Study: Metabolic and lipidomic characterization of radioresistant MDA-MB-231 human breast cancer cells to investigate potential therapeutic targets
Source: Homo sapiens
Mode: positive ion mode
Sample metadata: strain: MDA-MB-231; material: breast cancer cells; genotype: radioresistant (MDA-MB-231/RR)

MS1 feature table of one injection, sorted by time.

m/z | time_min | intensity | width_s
624.6 | 1.25 | 2.3e4 | 2
744.6 | 1.25 | 2.3e4 | 4
895.6 | 1.25 | 3.9e4 | 24
577.1 | 1.25 | 3.3e4 | 4
895.1 | 1.25 | 3.2e4 | 17
687.0 | 1.25 | 2.2e4 | 9
615.1 | 1.25 | 2.1e4 | 4
813.7 | 1.25 | 2.1e4 | 2
763.9 | 1.25 | 2.3e4 | 4
897.4 | 1.25 | 2.1e4 | 2
600.6 | 1.25 | 2.1e4 | 2
793.3 | 1.25 | 2.0e4 | 6
1009.1 | 1.25 | 3.5e4 | 1
832.9 | 1.25 | 3.3e4 | 10
832.2 | 1.25 | 2.6e4 | 1
706.6 | 1.25 | 2.6e4 | 6
747.4 | 1.25 | 2.4e4 | 9
766.4 | 1.25 | 2.2e4 | 7
846.6 | 1.25 | 2.0e4 | 1
522.3 | 1.25 | 2.0e4 | 3
610.6 | 1.26 | 4.0e4 | 10
805.0 | 1.26 | 3.8e4 | 10
564.1 | 1.26 | 3.0e4 | 10
627.1 | 1.26 | 2.9e4 | 10
721.6 | 1.26 | 2.7e4 | 3
1034.7 | 1.26 | 2.5e4 | 3
835.2 | 1.26 | 2.1e4 | 2
677.1 | 1.26 | 2.0e4 | 6
817.5 | 1.26 | 3.0e4 | 3
508.6 | 1.26 | 2.8e4 | 2
576.3 | 1.26 | 3.2e4 | 6
591.9 | 1.26 | 2.5e4 | 9
824.0 | 1.26 | 2.3e4 | 5
943.9 | 1.26 | 2.2e4 | 2
821.8 | 1.26 | 2.1e4 | 1
1170.7 | 1.26 | 2.1e4 | 1
596.9 | 1.26 | 2.0e4 | 10
768.4 | 1.26 | 2.6e4 | 6
686.1 | 1.26 | 2.6e4 | 5
671.3 | 1.26 | 2.3e4 | 12
834.2 | 1.26 | 2.1e4 | 3
598.2 | 1.26 | 2.0e4 | 1
797.6 | 1.26 | 2.8e4 | 2
795.5 | 1.26 | 2.3e4 | 7
1037.8 | 1.26 | 2.3e4 | 7
718.6 | 1.26 | 2.2e4 | 5
805.2 | 1.27 | 3.6e4 | 11
985.3 | 1.27 | 3.4e4 | 8
532.2 | 1.27 | 3.2e4 | 5
822.4 | 1.27 | 2.5e4 | 5
685.0 | 1.27 | 3.3e4 | 4
592.9 | 1.27 | 3.2e4 | 12
703.3 | 1.27 | 2.9e4 | 6
798.1 | 1.27 | 2.8e4 | 6
648.9 | 1.27 | 2.0e4 | 1
531.9 | 1.27 | 3.5e4 | 2
762.6 | 1.27 | 3.4e4 | 4
808.6 | 1.27 | 3.2e4 | 3
704.4 | 1.27 | 2.9e4 | 4
612.0 | 1.27 | 2.8e4 | 4
796.5 | 1.27 | 2.6e4 | 6
876.5 | 1.27 | 2.1e4 | 4
550.8 | 1.27 | 2.0e4 | 1
578.8 | 1.27 | 4.0e4 | 1
610.0 | 1.27 | 3.6e4 | 9
777.5 | 1.27 | 2.8e4 | 2
768.7 | 1.27 | 2.4e4 | 2
1034.4 | 1.27 | 2.3e4 | 2
843.6 | 1.27 | 2.2e4 | 1
986.4 | 1.27 | 2.2e4 | 3
579.8 | 1.27 | 2.5e4 | 5
1043.0 | 1.27 | 2.1e4 | 5
782.6 | 1.28 | 3.5e4 | 2
1101.3 | 1.28 | 2.8e4 | 1
734.0 | 1.28 | 2.5e4 | 2
1036.1 | 1.28 | 2.5e4 | 2
578.0 | 1.28 | 2.4e4 | 3
615.0 | 1.28 | 2.1e4 | 8
704.0 | 1.28 | 2.0e4 | 5
810.6 | 1.28 | 2.8e4 | 3
721.3 | 1.28 | 2.7e4 | 11
1056.6 | 1.28 | 2.6e4 | 4
897.7 | 1.28 | 2.0e4 | 9
1035.8 | 1.28 | 3.0e4 | 11
734.4 | 1.28 | 2.8e4 | 2
640.5 | 1.28 | 2.3e4 | 8
823.4 | 1.28 | 2.0e4 | 1
759.0 | 1.28 | 4.1e4 | 6
830.9 | 1.28 | 2.4e4 | 3
1033.3 | 1.28 | 2.3e4 | 12
777.0 | 1.28 | 2.1e4 | 14
643.3 | 1.28 | 2.0e4 | 4
820.6 | 1.28 | 3.4e4 | 2
814.9 | 1.28 | 2.7e4 | 3
824.6 | 1.28 | 2.3e4 | 2
836.5 | 1.28 | 2.0e4 | 6
1167.6 | 1.29 | 2.7e4 | 1
775.7 | 1.29 | 2.6e4 | 4
1169.0 | 1.29 | 2.4e4 | 2
807.3 | 1.29 | 2.3e4 | 3
607.6 | 1.29 | 2.3e4 | 11
805.9 | 1.29 | 2.2e4 | 3
626.1 | 1.29 | 2.1e4 | 4
718.1 | 1.29 | 2.1e4 | 1
750.3 | 1.29 | 2.0e4 | 2
786.0 | 1.29 | 4.1e4 | 1
769.3 | 1.29 | 2.2e4 | 1
812.6 | 1.29 | 2.2e4 | 2
580.6 | 1.29 | 2.2e4 | 2
584.6 | 1.29 | 3.0e4 | 1
832.2 | 1.29 | 2.8e4 | 7
811.6 | 1.29 | 2.6e4 | 10
824.8 | 1.29 | 2.5e4 | 10
591.1 | 1.29 | 2.1e4 | 2
780.6 | 1.29 | 2.1e4 | 4
616.8 | 1.29 | 2.1e4 | 6
984.5 | 1.29 | 3.1e4 | 2
1038.3 | 1.29 | 2.6e4 | 2
564.2 | 1.29 | 2.4e4 | 5
684.2 | 1.29 | 2.3e4 | 2
822.9 | 1.29 | 2.1e4 | 2
702.2 | 1.29 | 2.0e4 | 1
836.0 | 1.29 | 2.0e4 | 2
1036.4 | 1.29 | 2.8e4 | 20
894.7 | 1.29 | 2.6e4 | 7
706.4 | 1.29 | 2.5e4 | 1
1168.4 | 1.29 | 2.5e4 | 6
532.4 | 1.29 | 2.5e4 | 2
640.7 | 1.29 | 2.2e4 | 5
610.8 | 1.30 | 4.2e4 | 9
592.8 | 1.30 | 3.2e4 | 12
562.7 | 1.30 | 2.8e4 | 8
790.5 | 1.30 | 2.7e4 | 4
640.8 | 1.30 | 2.7e4 | 15
703.8 | 1.30 | 2.1e4 | 1
1036.3 | 1.30 | 2.9e4 | 13
796.6 | 1.30 | 2.6e4 | 2
1034.9 | 1.30 | 2.3e4 | 1
809.2 | 1.30 | 2.1e4 | 5
579.0 | 1.30 | 3.4e4 | 5
720.0 | 1.30 | 2.9e4 | 3
825.6 | 1.30 | 2.2e4 | 2
777.1 | 1.30 | 2.1e4 | 6
627.0 | 1.30 | 2.8e4 | 8
773.0 | 1.30 | 2.3e4 | 7
686.1 | 1.30 | 2.2e4 | 8
896.1 | 1.30 | 3.6e4 | 10
578.3 | 1.30 | 3.5e4 | 10
1035.8 | 1.30 | 3.0e4 | 16
677.2 | 1.30 | 2.7e4 | 5
735.4 | 1.30 | 2.4e4 | 6
592.2 | 1.30 | 2.3e4 | 3
986.3 | 1.30 | 2.2e4 | 2
826.0 | 1.30 | 2.0e4 | 5
827.8 | 1.30 | 1.9e4 | 10
815.2 | 1.31 | 3.7e4 | 7
576.6 | 1.31 | 2.5e4 | 3
828.2 | 1.31 | 2.1e4 | 1
595.9 | 1.31 | 2.7e4 | 8
843.1 | 1.31 | 2.5e4 | 8
687.9 | 1.31 | 2.3e4 | 4
824.6 | 1.31 | 2.1e4 | 7
744.4 | 1.31 | 2.1e4 | 4
778.2 | 1.31 | 2.1e4 | 3
1039.7 | 1.31 | 2.0e4 | 1
792.4 | 1.31 | 2.7e4 | 1
810.8 | 1.31 | 2.7e4 | 7
792.0 | 1.31 | 2.2e4 | 6
834.2 | 1.31 | 2.1e4 | 2
1069.9 | 1.31 | 2.0e4 | 1
703.6 | 1.31 | 3.2e4 | 3
812.3 | 1.31 | 2.6e4 | 6
774.2 | 1.31 | 2.2e4 | 1
685.7 | 1.31 | 2.1e4 | 1
806.5 | 1.31 | 2.1e4 | 5
584.5 | 1.31 | 2.1e4 | 1
769.4 | 1.31 | 2.4e4 | 5
630.9 | 1.31 | 2.4e4 | 9
812.3 | 1.31 | 2.3e4 | 9
759.9 | 1.32 | 3.3e4 | 2
676.4 | 1.32 | 3.1e4 | 1
834.0 | 1.32 | 2.8e4 | 9
613.0 | 1.32 | 2.5e4 | 8
1033.8 | 1.32 | 2.5e4 | 7
718.4 | 1.32 | 2.4e4 | 5
841.6 | 1.32 | 2.3e4 | 1
626.5 | 1.32 | 2.1e4 | 4
750.4 | 1.32 | 2.0e4 | 3
590.8 | 1.32 | 2.7e4 | 4
706.4 | 1.32 | 2.3e4 | 6
821.7 | 1.32 | 2.1e4 | 2
592.9 | 1.32 | 3.7e4 | 12
592.6 | 1.32 | 3.5e4 | 2
733.7 | 1.32 | 3.1e4 | 6
1037.0 | 1.32 | 2.9e4 | 4
747.4 | 1.32 | 2.6e4 | 10
687.2 | 1.32 | 2.0e4 | 12
523.3 | 1.32 | 2.0e4 | 3
687.6 | 1.32 | 2.0e4 | 4
720.4 | 1.32 | 4.2e4 | 4
